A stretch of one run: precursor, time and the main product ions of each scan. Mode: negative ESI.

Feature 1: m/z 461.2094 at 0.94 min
(59.014, 333)
(71.015, 333)
(78.920, 1000)
(80.913, 667)
(80.920, 333)
(93.036, 333)
(129.053, 667)
(221.157, 667)
(236.102, 667)
(293.171, 1000)

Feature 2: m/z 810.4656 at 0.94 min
(78.913, 250)
(221.157, 250)
(236.113, 500)
(293.171, 250)
(461.348, 250)
(461.366, 250)
(716.503, 1000)
(716.530, 1000)
(716.549, 250)
(758.571, 250)

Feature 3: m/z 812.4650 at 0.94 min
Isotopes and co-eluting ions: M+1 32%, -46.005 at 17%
(80.911, 92)
(716.515, 1000)
(716.575, 184)
(717.538, 184)
(718.532, 184)
(725.506, 92)
(758.536, 92)
(810.455, 92)
(810.543, 184)

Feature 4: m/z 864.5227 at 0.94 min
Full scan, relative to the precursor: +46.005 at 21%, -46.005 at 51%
(78.918, 327)
(80.914, 163)
(281.239, 163)
(480.296, 163)
(716.488, 327)
(716.511, 490)
(718.517, 327)
(770.549, 1000)
(790.538, 490)
(864.515, 327)

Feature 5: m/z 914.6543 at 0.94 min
(129.054, 1000)
(716.518, 117)
(742.572, 117)
(744.564, 117)
(769.527, 117)
(770.561, 724)
(770.584, 234)
(790.518, 117)
(864.515, 234)
(914.646, 629)

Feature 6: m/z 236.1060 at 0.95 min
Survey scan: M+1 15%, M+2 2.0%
(63.964, 348)
(79.959, 173)
(116.054, 278)
(148.052, 158)
(149.102, 93)
(176.085, 70)
(177.093, 1000)
(192.113, 402)
(217.089, 93)
(218.094, 93)

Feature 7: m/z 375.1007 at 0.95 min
(59.016, 52)
(71.010, 26)
(71.018, 52)
(78.920, 78)
(79.956, 26)
(80.915, 1000)
(220.149, 129)
(221.157, 449)
(236.102, 250)
(271.077, 103)

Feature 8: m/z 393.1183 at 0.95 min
(41.999, 48)
(59.013, 95)
(60.976, 95)
(78.923, 95)
(80.918, 143)
(198.062, 95)
(221.153, 143)
(236.098, 143)
(241.074, 1000)
(375.032, 143)

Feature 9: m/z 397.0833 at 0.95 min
(59.016, 667)
(74.029, 333)
(78.922, 333)
(80.913, 1000)
(96.958, 667)
(129.057, 667)
(220.159, 333)
(221.145, 667)
(236.089, 333)
(241.068, 1000)

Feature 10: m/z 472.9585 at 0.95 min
(59.014, 136)
(61.985, 136)
(78.918, 136)
(92.928, 136)
(115.036, 136)
(221.153, 409)
(236.104, 409)
(353.045, 1000)
(355.052, 273)
(371.043, 545)

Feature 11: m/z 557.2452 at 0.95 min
(146.963, 333)
(236.108, 667)
(241.070, 1000)
(353.022, 333)
(353.051, 1000)
(353.064, 333)
(354.036, 333)
(371.054, 667)
(371.070, 1000)
(473.279, 1000)

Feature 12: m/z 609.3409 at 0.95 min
(221.155, 223)
(236.111, 223)
(237.113, 112)
(241.066, 335)
(241.076, 112)
(293.171, 112)
(353.043, 112)
(527.256, 112)
(591.352, 112)
(609.344, 1000)

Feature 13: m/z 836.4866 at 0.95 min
(78.917, 250)
(80.919, 250)
(236.111, 250)
(293.173, 250)
(591.307, 250)
(609.323, 500)
(609.344, 1000)
(742.503, 500)
(742.541, 750)
(742.564, 500)

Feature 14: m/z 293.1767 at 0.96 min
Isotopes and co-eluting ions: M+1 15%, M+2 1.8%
(71.014, 33)
(192.115, 52)
(205.120, 24)
(218.094, 25)
(220.147, 452)
(221.155, 1000)
(236.104, 296)

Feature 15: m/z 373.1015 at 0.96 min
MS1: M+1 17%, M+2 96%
(59.012, 41)
(78.922, 476)
(93.036, 95)
(156.998, 41)
(195.046, 69)
(271.077, 41)
(273.089, 206)
(273.103, 69)
(289.085, 55)
(353.045, 1000)

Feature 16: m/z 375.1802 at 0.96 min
(59.013, 67)
(71.014, 45)
(78.918, 90)
(80.916, 1000)
(220.142, 67)
(221.155, 592)
(236.104, 487)
(239.238, 45)
(271.079, 90)
(353.042, 112)

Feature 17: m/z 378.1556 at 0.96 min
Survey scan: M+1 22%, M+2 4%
(61.987, 415)
(71.010, 104)
(78.917, 311)
(80.916, 415)
(101.980, 104)
(220.145, 415)
(221.157, 519)
(236.106, 1000)
(305.127, 207)
(375.021, 207)

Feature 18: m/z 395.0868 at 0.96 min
(59.011, 123)
(59.019, 123)
(61.991, 246)
(78.918, 491)
(96.961, 246)
(221.159, 1000)
(236.102, 614)
(275.166, 368)
(293.173, 246)
(322.053, 246)

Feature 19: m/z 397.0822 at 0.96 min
(59.014, 200)
(61.989, 400)
(78.915, 200)
(80.915, 400)
(120.905, 200)
(220.149, 400)
(221.151, 800)
(236.106, 1000)
(237.113, 200)
(275.169, 600)

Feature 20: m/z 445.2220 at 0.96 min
(59.014, 54)
(71.010, 109)
(78.917, 54)
(129.054, 295)
(220.147, 317)
(221.155, 736)
(236.104, 1000)
(237.109, 54)
(275.162, 81)
(293.178, 136)

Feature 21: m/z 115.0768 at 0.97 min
(69.000, 128)
(97.921, 256)
(97.933, 1000)
(97.946, 128)

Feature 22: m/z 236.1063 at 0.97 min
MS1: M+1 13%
(63.964, 331)
(79.959, 42)
(96.957, 28)
(116.056, 126)
(148.052, 127)
(176.087, 56)
(177.089, 1000)
(192.121, 273)
(217.086, 56)
(218.092, 70)

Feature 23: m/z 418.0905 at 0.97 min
(59.014, 1000)
(60.021, 112)
(61.990, 149)
(74.010, 37)
(78.915, 37)
(80.921, 74)
(221.157, 74)
(236.108, 74)
(255.230, 74)
(351.036, 186)

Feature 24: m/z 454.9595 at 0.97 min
(163.895, 27)
(351.031, 45)
(353.045, 1000)
(354.052, 80)
(375.029, 99)

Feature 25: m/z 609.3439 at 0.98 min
(129.049, 55)
(221.151, 110)
(221.165, 55)
(236.106, 275)
(237.111, 55)
(243.131, 55)
(293.159, 110)
(353.048, 382)
(375.026, 110)
(609.339, 1000)

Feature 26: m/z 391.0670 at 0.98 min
(59.015, 583)
(61.990, 146)
(71.010, 146)
(74.007, 292)
(78.915, 146)
(80.918, 1000)
(129.057, 292)
(221.151, 583)
(236.104, 583)
(271.077, 292)

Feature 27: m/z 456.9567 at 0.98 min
(236.104, 26)
(353.051, 1000)
(354.052, 50)
(355.047, 108)
(375.021, 161)
(391.003, 26)

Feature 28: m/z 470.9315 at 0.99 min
(80.918, 44)
(163.895, 44)
(180.830, 44)
(182.822, 44)
(221.157, 66)
(236.108, 44)
(351.034, 44)
(353.043, 1000)
(354.057, 88)
(391.006, 44)

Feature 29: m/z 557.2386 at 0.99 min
(61.986, 58)
(78.918, 58)
(129.054, 117)
(180.823, 58)
(189.010, 58)
(236.108, 175)
(241.068, 1000)
(353.040, 175)
(354.039, 117)
(557.234, 233)

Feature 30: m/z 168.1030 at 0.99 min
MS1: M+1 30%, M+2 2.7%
(78.919, 1000)
(79.965, 158)
(82.960, 158)

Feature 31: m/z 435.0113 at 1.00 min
(59.014, 36)
(78.919, 102)
(80.916, 83)
(93.036, 79)
(129.053, 60)
(195.042, 66)
(271.068, 36)
(273.094, 116)
(353.045, 1000)
(375.035, 104)

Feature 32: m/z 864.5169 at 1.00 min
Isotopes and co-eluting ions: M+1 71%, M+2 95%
(78.919, 218)
(129.057, 109)
(281.258, 163)
(353.040, 109)
(435.294, 109)
(768.538, 163)
(770.568, 1000)
(771.540, 109)
(790.514, 163)
(864.510, 163)

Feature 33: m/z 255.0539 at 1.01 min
(41.997, 750)
(59.016, 500)
(78.919, 1000)
(80.910, 250)
(83.009, 250)
(85.063, 250)
(96.959, 250)
(99.923, 250)
(133.063, 250)
(212.046, 500)

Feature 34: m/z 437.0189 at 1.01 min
(78.917, 1000)
(80.915, 945)
(129.057, 177)
(192.051, 295)
(221.159, 118)
(255.226, 295)
(352.019, 118)
(353.043, 426)
(363.998, 118)
(375.035, 177)

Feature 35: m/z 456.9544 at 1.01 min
(353.043, 1000)
(354.049, 86)
(355.036, 67)
(375.029, 175)

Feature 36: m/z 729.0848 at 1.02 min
(80.908, 54)
(241.070, 162)
(253.218, 54)
(254.217, 54)
(267.232, 108)
(281.246, 162)
(281.255, 54)
(282.251, 54)
(353.048, 1000)
(354.062, 108)

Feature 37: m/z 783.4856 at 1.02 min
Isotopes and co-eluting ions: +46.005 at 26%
(281.244, 140)
(353.053, 140)
(687.558, 1000)
(688.476, 140)
(688.498, 140)
(688.527, 140)
(689.527, 279)
(689.553, 140)
(729.576, 209)
(783.474, 279)

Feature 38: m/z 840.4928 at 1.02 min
(78.920, 61)
(80.919, 186)
(281.244, 91)
(687.543, 91)
(687.565, 61)
(744.553, 1000)
(745.584, 91)
(746.567, 151)
(766.552, 121)
(790.534, 91)

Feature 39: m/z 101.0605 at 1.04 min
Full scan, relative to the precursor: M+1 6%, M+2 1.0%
(41.003, 344)
(84.955, 344)
(101.059, 1000)

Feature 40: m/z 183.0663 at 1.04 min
(59.014, 36)
(78.919, 982)
(80.916, 1000)
(95.016, 46)
(96.964, 36)
(101.064, 36)
(101.923, 36)
(109.019, 69)
(123.008, 46)
(139.076, 542)

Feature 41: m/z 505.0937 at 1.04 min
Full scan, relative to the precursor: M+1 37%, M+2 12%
(78.914, 25)
(80.916, 38)
(129.059, 38)
(139.079, 25)
(180.832, 25)
(281.253, 38)
(353.051, 591)
(375.024, 1000)
(376.023, 49)
(376.042, 38)

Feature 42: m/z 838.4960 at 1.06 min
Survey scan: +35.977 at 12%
(78.918, 111)
(80.919, 65)
(255.233, 75)
(281.248, 64)
(742.526, 269)
(743.541, 48)
(744.549, 1000)
(745.562, 98)
(764.523, 60)
(838.503, 238)

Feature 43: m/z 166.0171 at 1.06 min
(45.992, 62)
(61.989, 1000)
(79.956, 666)
(80.916, 966)
(80.967, 62)
(92.030, 83)
(94.027, 41)
(108.021, 62)
(108.040, 41)
(166.019, 83)

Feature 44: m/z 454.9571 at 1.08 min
(353.045, 1000)
(354.049, 93)
(375.029, 121)

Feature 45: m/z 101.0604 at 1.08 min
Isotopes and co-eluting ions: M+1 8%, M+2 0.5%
(41.004, 1000)
(55.020, 524)
(83.927, 1000)
(84.952, 1000)
(101.057, 1000)

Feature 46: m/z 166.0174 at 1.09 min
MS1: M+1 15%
(45.993, 74)
(61.989, 782)
(79.957, 1000)
(80.915, 715)
(80.964, 33)
(91.019, 33)
(92.026, 69)
(108.018, 33)
(121.031, 41)
(166.017, 52)

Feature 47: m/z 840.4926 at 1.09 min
(80.916, 127)
(281.246, 54)
(744.560, 1000)
(745.554, 152)
(746.540, 127)
(746.586, 90)
(766.517, 331)
(766.544, 181)
(767.564, 54)
(840.498, 171)

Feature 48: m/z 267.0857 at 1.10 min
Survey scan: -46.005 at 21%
(61.993, 106)
(78.916, 81)
(80.915, 134)
(97.930, 81)
(98.952, 81)
(115.038, 1000)
(129.059, 375)
(151.042, 81)
(171.100, 134)
(171.138, 81)

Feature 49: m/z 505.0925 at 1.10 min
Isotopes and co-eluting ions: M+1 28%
(80.915, 34)
(115.038, 22)
(129.056, 34)
(180.825, 22)
(182.829, 22)
(223.031, 22)
(353.043, 542)
(354.042, 22)
(375.027, 1000)
(376.035, 45)

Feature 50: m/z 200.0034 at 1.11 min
(61.990, 675)
(78.922, 506)
(79.956, 1000)
(80.916, 506)
(93.031, 675)
(97.928, 169)
(118.031, 675)
(118.899, 506)
(157.002, 675)
(200.001, 506)

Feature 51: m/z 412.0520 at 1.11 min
(78.917, 1000)
(80.915, 261)
(165.893, 174)
(353.040, 261)
(353.059, 261)
(354.047, 435)
(355.052, 174)
(375.027, 348)
(376.037, 640)
(377.049, 174)

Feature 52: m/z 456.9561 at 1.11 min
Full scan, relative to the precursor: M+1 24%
(353.048, 1000)
(354.052, 92)
(355.044, 73)
(375.030, 197)

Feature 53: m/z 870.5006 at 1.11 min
(353.043, 1000)
(355.050, 120)
(375.030, 120)
(774.525, 120)
(774.557, 180)
(774.568, 180)
(776.552, 240)
(796.575, 511)
(796.635, 240)
(820.576, 120)

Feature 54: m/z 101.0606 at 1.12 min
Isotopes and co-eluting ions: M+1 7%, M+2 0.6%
(41.001, 1000)
(101.062, 1000)

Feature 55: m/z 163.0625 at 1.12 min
(50.006, 176)
(55.016, 176)
(59.015, 586)
(61.989, 527)
(78.917, 352)
(79.956, 1000)
(80.917, 787)
(85.998, 176)
(91.018, 176)
(91.050, 264)

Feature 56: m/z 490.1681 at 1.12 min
(59.011, 44)
(61.990, 44)
(78.918, 1000)
(80.919, 655)
(129.054, 176)
(160.841, 370)
(180.825, 176)
(182.824, 219)
(353.049, 376)
(375.030, 176)

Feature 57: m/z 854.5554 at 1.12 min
(78.913, 250)
(94.979, 250)
(281.110, 250)
(283.232, 250)
(303.219, 250)
(353.041, 250)
(758.564, 500)
(780.513, 500)
(780.611, 1000)
(854.547, 750)

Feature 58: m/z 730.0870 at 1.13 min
(241.214, 116)
(253.219, 87)
(255.237, 298)
(267.235, 302)
(281.251, 434)
(353.049, 1000)
(354.050, 690)
(375.025, 145)
(376.040, 87)
(730.082, 628)

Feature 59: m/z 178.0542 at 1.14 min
(61.991, 1000)
(78.910, 500)
(79.964, 1000)
(80.918, 1000)
(99.930, 1000)
(150.025, 500)

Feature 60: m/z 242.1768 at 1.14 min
(41.997, 333)
(61.988, 333)
(78.918, 1000)
(79.950, 333)
(80.916, 667)
(124.005, 333)
(138.869, 333)
(140.863, 333)
(199.068, 667)
(225.152, 667)

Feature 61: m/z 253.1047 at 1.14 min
(59.010, 400)
(59.016, 400)
(61.986, 200)
(78.918, 400)
(80.918, 600)
(129.054, 400)
(157.122, 1000)
(171.092, 400)
(171.109, 400)
(207.133, 400)

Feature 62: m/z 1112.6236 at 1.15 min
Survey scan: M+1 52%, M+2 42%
(115.036, 130)
(353.038, 652)
(354.050, 522)
(1112.622, 1000)

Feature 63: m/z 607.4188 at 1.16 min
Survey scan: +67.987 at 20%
(59.015, 1000)
(78.915, 27)
(80.913, 47)
(89.026, 95)
(119.036, 47)
(129.053, 47)
(184.818, 47)
(353.035, 47)
(375.032, 47)
(547.394, 74)

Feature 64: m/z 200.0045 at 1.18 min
(41.999, 322)
(61.990, 805)
(79.956, 1000)
(80.918, 483)
(93.036, 805)
(118.023, 322)
(118.034, 644)
(118.902, 322)
(156.986, 644)
(156.999, 805)

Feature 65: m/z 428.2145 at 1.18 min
(61.989, 750)
(78.918, 500)
(80.916, 750)
(100.934, 500)
(115.044, 500)
(129.057, 1000)
(146.970, 500)
(229.129, 500)
(271.135, 500)
(353.051, 750)

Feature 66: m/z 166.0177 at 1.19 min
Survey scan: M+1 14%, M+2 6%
(41.998, 26)
(45.994, 68)
(61.988, 1000)
(79.959, 686)
(80.916, 856)
(92.028, 114)
(108.021, 34)
(120.017, 26)
(121.029, 43)
(166.017, 114)

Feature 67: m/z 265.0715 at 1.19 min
(41.998, 68)
(59.013, 86)
(61.989, 121)
(78.917, 52)
(78.924, 68)
(79.955, 86)
(96.959, 1000)
(101.060, 124)
(129.054, 52)
(139.074, 52)

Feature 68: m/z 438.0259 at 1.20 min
(80.916, 41)
(353.045, 1000)
(354.052, 105)
(375.032, 188)

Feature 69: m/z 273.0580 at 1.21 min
(42.001, 937)
(59.013, 111)
(79.959, 167)
(80.919, 167)
(82.031, 444)
(96.958, 1000)
(110.022, 397)
(121.034, 222)
(129.054, 167)
(273.056, 222)

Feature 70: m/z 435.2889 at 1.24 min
(78.920, 418)
(80.919, 395)
(110.988, 279)
(129.057, 497)
(162.834, 143)
(167.013, 446)
(255.233, 143)
(267.271, 245)
(375.030, 827)
(435.285, 1000)

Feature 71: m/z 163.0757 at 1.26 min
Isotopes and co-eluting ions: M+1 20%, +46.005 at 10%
(61.989, 1000)
(66.002, 52)
(78.918, 87)
(79.959, 764)
(80.919, 124)
(80.966, 69)
(89.029, 52)
(91.030, 87)
(91.054, 69)
(125.907, 69)

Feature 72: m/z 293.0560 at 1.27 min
(71.014, 30)
(96.960, 53)
(129.054, 78)
(177.095, 24)
(192.117, 91)
(218.092, 53)
(220.145, 625)
(221.155, 1000)
(236.104, 406)

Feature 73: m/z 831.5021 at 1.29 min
(59.016, 28)
(61.987, 107)
(129.059, 545)
(687.547, 1000)
(688.546, 54)
(746.498, 54)
(746.521, 54)
(756.586, 54)
(757.565, 148)
(831.499, 617)

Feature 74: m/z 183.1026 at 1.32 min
(57.033, 88)
(59.009, 58)
(78.919, 117)
(80.916, 88)
(101.057, 58)
(108.043, 58)
(109.019, 117)
(111.042, 58)
(123.008, 88)
(139.074, 1000)

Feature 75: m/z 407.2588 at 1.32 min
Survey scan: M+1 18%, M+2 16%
(59.016, 68)
(61.987, 103)
(78.957, 394)
(110.985, 493)
(129.056, 103)
(139.081, 68)
(167.011, 1000)
(239.219, 68)
(239.241, 889)
(407.253, 718)

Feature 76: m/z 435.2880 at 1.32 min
(78.959, 220)
(110.984, 319)
(129.057, 223)
(167.007, 525)
(239.243, 139)
(267.269, 309)
(375.024, 510)
(376.028, 139)
(407.250, 139)
(435.282, 1000)

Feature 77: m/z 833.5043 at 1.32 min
(61.992, 214)
(129.057, 534)
(375.048, 214)
(435.284, 427)
(688.557, 214)
(689.556, 214)
(747.492, 214)
(759.542, 321)
(759.565, 427)
(833.493, 1000)

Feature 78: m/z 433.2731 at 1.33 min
(78.960, 107)
(110.990, 169)
(129.056, 1000)
(167.014, 454)
(209.120, 119)
(265.256, 282)
(281.097, 420)
(375.032, 308)
(376.029, 82)
(433.267, 519)

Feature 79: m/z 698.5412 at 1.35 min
(71.010, 59)
(89.025, 176)
(101.019, 59)
(113.023, 59)
(253.218, 234)
(255.235, 117)
(279.228, 176)
(281.234, 117)
(536.504, 1000)
(616.482, 117)

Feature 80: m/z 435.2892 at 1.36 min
(61.989, 129)
(78.959, 162)
(110.984, 427)
(115.039, 97)
(129.059, 219)
(167.009, 1000)
(267.266, 162)
(375.026, 677)
(376.020, 129)
(376.050, 129)

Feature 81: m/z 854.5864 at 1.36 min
(61.986, 400)
(94.921, 200)
(96.959, 400)
(435.285, 1000)
(780.546, 400)
(780.601, 800)
(780.629, 400)
(781.579, 400)
(802.566, 400)
(854.574, 1000)

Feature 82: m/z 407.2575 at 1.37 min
(59.016, 43)
(61.989, 26)
(78.958, 364)
(110.987, 547)
(129.056, 67)
(167.011, 1000)
(239.236, 590)
(240.239, 34)
(375.220, 73)
(407.261, 946)

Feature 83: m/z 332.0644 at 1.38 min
(61.990, 333)
(74.004, 333)
(94.928, 333)
(127.049, 333)
(129.052, 1000)
(129.064, 667)
(146.961, 333)
(180.030, 1000)
(182.011, 333)
(184.038, 333)

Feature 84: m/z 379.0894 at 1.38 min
(59.014, 1000)
(61.986, 1000)
(79.956, 333)
(80.910, 333)
(92.930, 333)
(96.961, 667)
(111.021, 667)
(119.937, 333)
(129.056, 1000)
(283.262, 667)

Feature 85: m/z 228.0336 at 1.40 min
(41.996, 145)
(59.013, 145)
(61.987, 290)
(69.012, 435)
(75.939, 145)
(79.955, 724)
(80.919, 724)
(108.043, 724)
(148.026, 1000)
(228.036, 290)

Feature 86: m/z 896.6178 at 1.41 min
(61.982, 88)
(111.018, 1000)
(129.060, 175)
(189.012, 88)
(329.227, 88)
(723.447, 88)
(723.512, 175)
(752.572, 175)
(822.604, 175)
(896.606, 438)

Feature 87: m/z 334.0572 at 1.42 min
(61.986, 333)
(74.008, 1000)
(80.966, 333)
(107.033, 333)
(115.039, 667)
(129.054, 333)
(134.045, 667)
(138.051, 333)
(166.101, 1000)
(200.078, 333)

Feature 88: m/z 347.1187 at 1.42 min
(59.011, 200)
(61.991, 1000)
(79.957, 200)
(96.964, 200)
(129.054, 400)
(146.963, 200)
(223.075, 200)
(250.080, 200)
(265.155, 200)

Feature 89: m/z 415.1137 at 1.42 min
(59.016, 800)
(74.005, 600)
(78.918, 200)
(99.005, 200)
(111.017, 400)
(116.931, 200)
(119.940, 200)
(129.054, 400)
(192.049, 1000)
(355.057, 400)

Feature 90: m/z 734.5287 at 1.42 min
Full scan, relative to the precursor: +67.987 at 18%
(129.053, 47)
(303.233, 95)
(657.454, 95)
(657.483, 47)
(659.495, 47)
(660.427, 95)
(660.484, 95)
(660.506, 142)
(698.549, 95)
(734.538, 1000)

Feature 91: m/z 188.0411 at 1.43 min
(41.999, 1000)
(59.026, 92)
(96.960, 92)
(102.033, 92)
(125.896, 92)

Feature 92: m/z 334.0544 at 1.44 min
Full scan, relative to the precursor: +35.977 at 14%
(61.991, 1000)
(74.010, 1000)
(75.009, 500)
(115.039, 1000)
(163.890, 500)
(166.103, 1000)

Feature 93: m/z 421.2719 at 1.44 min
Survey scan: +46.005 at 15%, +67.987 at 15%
(59.011, 154)
(61.983, 154)
(61.990, 309)
(78.955, 154)
(110.983, 618)
(119.944, 309)
(129.054, 309)
(167.002, 463)
(253.248, 309)
(421.275, 1000)

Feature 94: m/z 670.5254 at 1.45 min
(119.031, 500)
(253.259, 500)
(281.244, 500)
(421.255, 1000)
(421.284, 500)
(508.468, 1000)
(610.986, 500)
(670.518, 500)

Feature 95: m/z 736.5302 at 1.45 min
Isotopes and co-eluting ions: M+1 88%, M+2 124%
(61.985, 68)
(227.193, 68)
(255.228, 68)
(303.241, 205)
(658.464, 274)
(662.483, 205)
(685.523, 137)
(686.528, 205)
(687.563, 274)
(736.528, 1000)

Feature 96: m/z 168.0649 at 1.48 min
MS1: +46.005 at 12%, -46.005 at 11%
(78.922, 66)
(79.019, 66)
(107.038, 268)
(108.047, 631)
(120.048, 99)
(121.052, 246)
(122.028, 99)
(122.058, 1000)
(132.876, 99)
(138.052, 131)

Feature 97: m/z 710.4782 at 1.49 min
(61.990, 191)
(146.966, 127)
(253.214, 191)
(281.248, 127)
(291.230, 127)
(375.032, 127)
(636.418, 191)
(660.426, 191)
(660.516, 255)
(710.486, 1000)

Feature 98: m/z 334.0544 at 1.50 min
(61.990, 236)
(74.006, 236)
(78.919, 157)
(79.955, 79)
(115.041, 157)
(134.045, 1000)
(166.012, 79)
(166.097, 157)
(263.047, 79)
(306.169, 79)

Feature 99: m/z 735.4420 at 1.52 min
(303.241, 127)
(539.418, 91)
(620.364, 127)
(657.454, 1000)
(658.467, 102)
(661.416, 91)
(661.521, 122)
(662.465, 91)
(685.544, 427)
(735.448, 609)

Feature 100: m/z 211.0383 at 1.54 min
(42.000, 208)
(45.993, 208)
(59.012, 208)
(65.996, 317)
(78.958, 317)
(92.032, 208)
(107.035, 416)
(123.028, 317)
(129.059, 1000)
(153.027, 693)

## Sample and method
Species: Homo sapiens
Mass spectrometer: ABI Sciex 6600 TripleTOF
Sample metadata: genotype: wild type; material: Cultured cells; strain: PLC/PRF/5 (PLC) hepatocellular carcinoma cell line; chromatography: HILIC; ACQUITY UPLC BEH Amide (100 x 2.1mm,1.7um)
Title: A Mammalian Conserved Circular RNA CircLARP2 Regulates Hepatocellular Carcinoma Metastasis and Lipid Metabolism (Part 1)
